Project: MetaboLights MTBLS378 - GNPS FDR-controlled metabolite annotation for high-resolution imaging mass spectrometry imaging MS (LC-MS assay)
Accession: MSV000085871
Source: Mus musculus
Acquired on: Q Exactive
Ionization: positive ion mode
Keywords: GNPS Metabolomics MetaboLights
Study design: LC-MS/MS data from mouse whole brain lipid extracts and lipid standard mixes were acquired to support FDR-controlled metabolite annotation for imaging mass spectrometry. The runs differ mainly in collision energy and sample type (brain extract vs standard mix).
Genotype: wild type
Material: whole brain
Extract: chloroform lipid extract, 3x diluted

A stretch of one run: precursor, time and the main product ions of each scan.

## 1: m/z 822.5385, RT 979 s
184.073 100.0, 185.077 2.6, 262.253 19.1, 300.291 2.4, 459.821 2.3, 532.509 9.5, 544.134 2.2, 544.510 45.8, 546.523 3.8, 562.521 26.3, 723.787 3.0, 724.572 26.5, 734.436 3.3, 778.446 2.2

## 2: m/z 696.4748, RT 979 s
59.974 4.2, 67.055 4.2, 67.997 4.1, 84.927 4.2, 134.927 6.2, 184.074 18.8, 250.147 5.8, 568.326 36.4, 593.365 8.1, 599.506 7.3, 623.387 10.4, 624.389 75.5, 649.424 26.5, 680.453 100.0

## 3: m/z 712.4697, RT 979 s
54.058 2.6, 70.880 2.8, 156.020 3.0, 184.074 21.1, 264.830 3.6, 294.366 3.7, 565.312 4.8, 583.320 28.1, 591.360 16.1, 621.370 7.2, 639.381 99.5, 647.423 54.3, 659.351 4.2, 695.445 100.0

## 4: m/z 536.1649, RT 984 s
71.055 38.0, 140.824 4.5, 149.046 5.0, 167.056 7.1, 201.139 4.0, 239.095 4.8, 281.052 18.6, 299.062 100.0, 321.980 4.0, 359.029 8.5, 361.764 3.9, 414.144 4.3, 415.037 30.9, 503.108 20.8

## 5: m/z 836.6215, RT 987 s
71.000 6.8, 71.005 18.1, 184.073 72.6, 185.077 2.8, 355.069 12.3, 359.028 2.2, 528.762 1.9, 576.506 25.0, 623.510 3.4, 651.533 9.7, 723.828 2.1, 800.997 2.0, 816.268 2.1, 836.623 100.0

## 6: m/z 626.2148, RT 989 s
70.974 6.8, 223.064 43.7, 239.095 8.5, 264.269 11.2, 281.050 15.5, 297.082 57.5, 299.062 100.0, 355.070 26.9, 359.027 8.7, 369.122 15.4, 387.132 16.1, 415.038 5.4, 429.089 24.7, 503.107 4.9

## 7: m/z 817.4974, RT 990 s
184.073 30.5, 195.003 100.0, 239.095 7.1, 299.062 12.7, 300.062 5.4, 301.061 4.8, 355.070 23.2, 356.071 12.1, 357.068 16.5, 415.037 4.0, 619.587 5.3, 623.503 9.4, 645.486 42.7, 817.498 24.0

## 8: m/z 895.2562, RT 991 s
184.074 54.8, 223.064 55.5, 299.062 32.4, 323.079 87.1, 324.079 42.2, 355.070 100.0, 356.071 71.7, 360.028 23.3, 371.102 60.0, 372.103 41.7, 397.099 29.0, 398.098 32.1, 429.088 48.4, 430.090 43.0

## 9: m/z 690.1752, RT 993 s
184.073 24.7, 223.064 34.9, 224.064 20.8, 225.061 35.5, 299.082 16.9, 301.057 26.5, 355.069 24.9, 356.070 37.2, 357.068 100.0, 358.068 37.2, 359.066 43.6, 373.099 38.5, 375.096 17.7, 431.087 19.9

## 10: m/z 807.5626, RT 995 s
184.073 100.0, 185.077 30.9, 186.078 21.1, 187.081 2.4, 807.563 7.4

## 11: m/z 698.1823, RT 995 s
67.055 5.1, 91.055 4.3, 119.086 4.3, 184.074 5.4, 223.064 86.1, 281.052 10.1, 297.083 49.5, 299.062 64.6, 355.070 100.0, 367.069 62.6, 371.102 51.4, 373.082 4.9, 415.036 14.1, 441.089 35.1

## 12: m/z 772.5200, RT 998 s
95.087 4.3, 184.073 100.0, 311.259 28.9, 313.273 46.2, 314.278 22.4, 339.289 34.5, 347.257 19.4, 352.129 4.4, 381.369 5.1, 575.501 23.9, 600.507 99.6, 655.660 4.2, 657.259 4.6, 755.110 4.8
